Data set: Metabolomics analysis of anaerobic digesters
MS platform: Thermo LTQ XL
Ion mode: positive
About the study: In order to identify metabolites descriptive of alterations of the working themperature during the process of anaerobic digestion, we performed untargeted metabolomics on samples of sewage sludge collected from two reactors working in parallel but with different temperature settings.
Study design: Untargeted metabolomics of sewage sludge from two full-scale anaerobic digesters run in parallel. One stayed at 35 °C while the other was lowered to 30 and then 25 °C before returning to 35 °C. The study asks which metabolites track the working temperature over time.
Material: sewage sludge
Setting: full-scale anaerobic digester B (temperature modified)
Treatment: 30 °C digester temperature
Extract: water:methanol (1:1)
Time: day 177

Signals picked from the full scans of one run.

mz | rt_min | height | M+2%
166.114 | 22.80 | 1.4e4 | -
356.352 | 22.81 | 7.8e3 | -
358.367 | 22.83 | 1.3e4 | -
81.044 | 22.83 | 1.1e4 | -
178.125 | 22.86 | 2.0e4 | -
146.980 | 22.86 | 9.0e3 | -
64.015 | 22.87 | 2.6e5 | -
286.107 | 22.87 | 1.8e4 | -
326.066 | 22.87 | 1.3e4 | -
482.404 | 22.87 | 7.6e3 | -
166.106 | 22.90 | 1.8e5 | -
286.119 | 22.90 | 2.6e4 | -
146.093 | 22.90 | 1.6e4 | -
382.028 | 22.90 | 1.3e4 | -
546.398 | 22.90 | 1.3e4 | -
503.375 | 22.90 | 8.6e3 | -
61.047 | 22.92 | 7.7e3 | -
124.086 | 22.93 | 1.4e4 | -
164.079 | 22.95 | 1.6e4 | -
164.140 | 22.95 | 1.5e4 | -
372.347 | 22.95 | 1.1e4 | -
165.964 | 22.95 | 9.5e3 | -
164.107 | 22.98 | 8.2e4 | -
60.044 | 22.99 | 4.1e5 | -
64.015 | 22.99 | 2.5e5 | -
268.097 | 22.99 | 1.9e4 | -
449.216 | 22.99 | 1.1e4 | -
104.107 | 22.99 | 1.0e4 | -
172.152 | 22.99 | 8.6e3 | -
114.091 | 23.01 | 1.4e4 | -
378.321 | 23.01 | 1.0e4 | -
81.987 | 23.02 | 2.0e4 | -
165.106 | 23.02 | 1.7e4 | -
288.118 | 23.04 | 9.4e3 | -
146.094 | 23.05 | 1.6e4 | -
326.066 | 23.05 | 1.3e4 | -
609.175 | 23.07 | 1.0e4 | -
399.998 | 23.07 | 9.0e3 | -
247.209 | 23.07 | 7.8e3 | -
325.072 | 23.08 | 1.6e4 | -
60.057 | 23.10 | 1.1e4 | -
267.171 | 23.10 | 8.5e3 | -
64.015 | 23.11 | 2.1e5 | -
81.987 | 23.13 | 2.1e4 | -
112.895 | 23.20 | 2.6e4 | -
286.120 | 23.20 | 2.1e4 | -
146.093 | 23.20 | 2.0e4 | -
286.107 | 23.20 | 1.6e4 | -
281.188 | 23.20 | 1.3e4 | -
165.109 | 23.23 | 2.8e5 | -
289.112 | 23.23 | 8.3e3 | -
263.178 | 23.28 | 7.6e3 | -
112.896 | 23.34 | 1.8e4 | -
164.123 | 23.34 | 8.0e3 | -
79.989 | 23.36 | 4.1e5 | -
104.107 | 23.39 | 1.1e4 | -
326.068 | 23.39 | 8.5e3 | -
419.276 | 23.42 | 1.7e4 | -
60.057 | 23.42 | 8.5e3 | -
325.072 | 23.43 | 1.3e4 | -
455.349 | 23.43 | 8.8e3 | -
526.430 | 23.43 | 7.8e3 | -
64.015 | 23.45 | 2.4e5 | -
289.113 | 23.46 | 8.0e3 | -
165.109 | 23.48 | 2.9e5 | -
212.086 | 23.48 | 1.2e4 | -
77.071 | 23.48 | 8.7e3 | -
60.044 | 23.49 | 3.9e5 | -
64.015 | 23.49 | 2.3e5 | -
118.086 | 23.49 | 1.1e5 | -
204.994 | 23.49 | 1.1e4 | -
81.044 | 23.54 | 1.0e4 | -
164.140 | 23.55 | 1.3e4 | -
146.098 | 23.55 | 8.1e3 | -
345.170 | 23.58 | 8.9e3 | -
166.116 | 23.58 | 8.4e3 | -
286.108 | 23.61 | 1.5e4 | -
268.103 | 23.63 | 1.6e4 | -
79.989 | 23.69 | 4.1e5 | -
406.202 | 23.69 | 1.2e4 | -
242.087 | 23.69 | 1.1e4 | -
199.180 | 23.69 | 9.6e3 | -
247.209 | 23.69 | 7.9e3 | -
286.121 | 23.70 | 1.3e4 | -
83.060 | 23.70 | 1.3e4 | -
146.099 | 23.70 | 1.1e4 | -
224.128 | 23.72 | 1.1e4 | -
370.295 | 23.74 | 1.7e4 | -
164.121 | 23.77 | 8.1e3 | -
164.140 | 23.80 | 1.2e4 | -
79.989 | 23.81 | 4.0e5 | -
81.044 | 23.81 | 1.2e4 | -
112.895 | 23.83 | 1.7e4 | -
288.117 | 23.83 | 1.2e4 | -
526.429 | 23.83 | 8.4e3 | -
60.044 | 23.84 | 3.8e5 | -
155.086 | 23.84 | 1.6e4 | -
609.175 | 23.84 | 1.1e4 | -
286.122 | 23.86 | 1.0e4 | -
358.367 | 23.86 | 9.3e3 | -
146.094 | 23.86 | 8.1e3 | -
124.094 | 23.87 | 1.2e4 | -
222.163 | 23.87 | 1.2e4 | -
178.125 | 23.87 | 1.2e4 | -
165.109 | 23.93 | 2.2e5 | -
120.966 | 23.93 | 1.1e4 | -
79.989 | 23.96 | 4.2e5 | -
146.093 | 23.98 | 1.6e4 | -
164.092 | 23.99 | 7.6e3 | -
325.072 | 24.01 | 1.3e4 | -
164.105 | 24.02 | 4.0e4 | -
164.120 | 24.02 | 1.3e4 | -
164.123 | 24.02 | 8.0e3 | -
146.094 | 24.04 | 1.7e4 | -
114.091 | 24.04 | 1.5e4 | -
79.989 | 24.05 | 4.2e5 | -
60.044 | 24.05 | 3.3e5 | -
286.107 | 24.05 | 1.1e4 | -
124.095 | 24.07 | 1.4e4 | -
59.061 | 24.10 | 2.4e4 | -
345.170 | 24.10 | 1.0e4 | -
164.113 | 24.11 | 6.3e4 | -
286.118 | 24.11 | 2.6e4 | -
286.107 | 24.11 | 1.6e4 | -
79.989 | 24.13 | 4.0e5 | -
164.106 | 24.13 | 4.8e4 | -
523.301 | 24.13 | 9.1e3 | -
164.119 | 24.14 | 1.2e4 | -
195.122 | 24.14 | 9.7e3 | -
165.107 | 24.16 | 1.2e4 | -
164.117 | 24.18 | 1.8e4 | -
370.331 | 24.19 | 8.2e3 | -
268.102 | 24.24 | 8.8e3 | -
64.015 | 24.27 | 1.9e5 | -
88.075 | 24.28 | 9.2e4 | -
158.012 | 24.28 | 8.7e3 | -
82.052 | 24.30 | 8.4e3 | -
64.015 | 24.33 | 2.1e5 | -
287.116 | 24.33 | 7.3e4 | -
112.895 | 24.33 | 2.8e4 | -
79.989 | 24.34 | 3.4e5 | -
609.174 | 24.34 | 1.0e4 | -
114.091 | 24.36 | 1.4e4 | -
325.072 | 24.39 | 1.6e4 | -
96.921 | 24.40 | 1.1e4 | -
79.989 | 24.42 | 4.1e5 | -
83.060 | 24.45 | 1.3e4 | -
164.140 | 24.45 | 9.1e3 | -
146.094 | 24.45 | 7.9e3 | -
60.044 | 24.53 | 3.0e5 | -
164.107 | 24.53 | 5.7e4 | -
286.108 | 24.53 | 1.5e4 | -
79.989 | 24.56 | 4.1e5 | -
114.893 | 24.56 | 1.2e4 | -
81.044 | 24.56 | 1.0e4 | -
60.044 | 24.60 | 2.7e5 | -
118.086 | 24.60 | 8.2e4 | -
104.992 | 24.62 | 8.8e3 | -
164.116 | 24.63 | 1.4e4 | -
79.989 | 24.65 | 4.0e5 | -
60.044 | 24.71 | 3.2e5 | -
96.921 | 24.71 | 1.3e4 | -
81.987 | 24.80 | 1.3e4 | -
207.158 | 24.83 | 9.0e3 | -
79.989 | 24.85 | 3.9e5 | -
64.015 | 24.87 | 2.1e5 | -
124.087 | 24.90 | 7.9e3 | -
